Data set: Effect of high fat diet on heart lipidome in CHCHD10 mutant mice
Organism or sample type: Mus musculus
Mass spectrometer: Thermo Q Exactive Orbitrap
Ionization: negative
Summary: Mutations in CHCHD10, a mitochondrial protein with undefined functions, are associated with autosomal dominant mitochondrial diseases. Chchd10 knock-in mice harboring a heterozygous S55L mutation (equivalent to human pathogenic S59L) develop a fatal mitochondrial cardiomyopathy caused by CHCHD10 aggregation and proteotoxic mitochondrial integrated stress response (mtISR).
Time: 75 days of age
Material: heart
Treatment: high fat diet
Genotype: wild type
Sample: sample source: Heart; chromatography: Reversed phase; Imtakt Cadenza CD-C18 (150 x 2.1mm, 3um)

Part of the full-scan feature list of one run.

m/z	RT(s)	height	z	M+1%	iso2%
932.5204	856	3.1e5	1	63	43
1078.5230	856	2.2e5	1	81	-
1072.5051	856	1.9e5	1	67	27
874.4912	856	1.5e5	1	65	-
1088.4810	856	7.8e4	-	-	-
918.5879	856	7.1e4	-	-	-
1141.4971	856	7.1e4	-	-	-
880.5081	856	6.5e4	-	-	-
1016.6429	856	5.7e4	-	-	-
1130.4824	856	4.8e4	-	-	-
925.5407	856	4.8e4	-	-	-
1026.5086	857	1.7e5	-	-	-
854.4973	857	1.1e5	1	64	-
1024.4899	857	7.3e4	-	-	-
1001.5111	857	6.3e4	-	-	-
1096.5173	857	6.1e4	-	-	-
976.5298	858	1.3e5	-	-	-
235.9259	858	7.9e4	-	-	-
948.4958	859	5.2e4	-	-	-
734.4766	861	2.3e5	1	47	-
632.4929	862	1.9e5	1	41	-
795.5164	862	1.3e5	1	46	-
1061.4902	863	1.1e5	-	-	-
998.4476	863	5.3e4	1	90	-
824.5454	864	6.2e5	1	51	18
1055.4604	864	6.7e4	1	71	-
1077.0430	864	6.5e4	1	58	-
955.4930	864	5.7e4	1	44	-
942.4959	865	3.8e5	1	62	19
993.4937	865	3.3e5	1	49	19
987.4779	865	1.4e5	1	48	28
915.4783	865	1.4e5	1	48	51
1010.4816	865	1.3e5	1	49	-
983.4627	865	6.0e4	-	-	-
977.4758	866	7.9e4	1	59	-
1062.4860	866	6.9e4	-	-	-
1078.4674	866	6.1e4	1	65	-
736.4931	868	2.2e5	1	43	-
1077.5452	868	6.1e4	-	-	-
793.5025	869	3.2e5	1	49	-
895.4845	869	6.3e4	-	-	-
1077.4542	869	4.9e4	-	-	-
1213.7425	870	6.3e4	1	65	-
1026.4675	870	5.6e4	1	76	-
924.4862	870	5.5e4	2	69	-
878.4966	871	1.3e5	1	58	-
1165.7217	871	1.1e5	1	85	31
248.9218	871	9.0e4	-	-	-
968.5121	872	4.9e5	1	59	19
1104.4853	872	7.4e4	-	-	-
1053.4934	872	6.6e4	-	-	-
1019.5096	873	4.1e5	1	51	17
768.4978	873	1.8e5	1	57	21
941.4904	873	1.6e5	-	-	-
1013.4924	873	1.4e5	1	64	23
1087.4963	873	1.3e5	1	49	-
967.4965	873	1.2e5	-	-	-
1288.7381	873	8.9e4	1	57	-
845.4704	873	7.1e4	1	59	-
981.5072	873	6.1e4	1	68	-
1051.4461	873	5.5e4	-	-	-
220.8860	873	5.5e4	-	-	-
1263.7216	873	5.2e4	-	-	-
1025.4646	873	5.1e4	-	-	-
821.5345	875	4.3e5	1	61	20
1271.7480	875	3.3e5	1	77	32
828.4808	875	2.0e5	1	59	-
1036.4987	875	1.7e5	1	49	-
1003.4958	875	1.0e5	1	62	-
1035.4836	875	9.9e4	-	-	-
1081.4817	875	9.1e4	1	72	-
1009.4747	875	8.0e4	-	-	-
916.5329	875	7.5e4	1	60	-
1339.7348	875	6.8e4	1	59	-
896.4661	875	6.7e4	-	-	-
806.5350	875	6.7e4	1	40	-
1028.4657	875	6.1e4	1	52	-
892.5348	875	5.8e4	1	81	-
813.5410	875	5.8e4	-	-	-
1197.7484	876	2.2e5	1	71	25
791.5183	876	9.3e4	1	67	-
669.4506	876	8.1e4	-	-	-
634.8818	876	6.2e4	-	-	-
1103.4703	876	5.1e4	-	-	-
299.9188	877	5.0e4	-	-	-
909.5534	879	3.1e5	1	58	-
797.5350	879	2.4e5	-	-	-
842.5160	879	1.7e5	1	50	13
924.5772	879	1.1e5	1	70	22
984.5364	879	5.5e4	1	66	-
446.3766	881	8.2e4	-	-	-
1004.1883	885	7.0e4	1	55	50
986.4833	885	5.6e4	1	69	36
836.5473	886	4.4e5	1	48	14
748.5141	886	2.0e5	1	44	13
918.4978	886	1.5e5	1	45	-
557.4575	886	1.0e5	-	-	-
804.4806	886	6.9e4	-	-	-
693.4719	886	6.3e4	1	52	-
891.4795	886	5.5e4	1	47	45
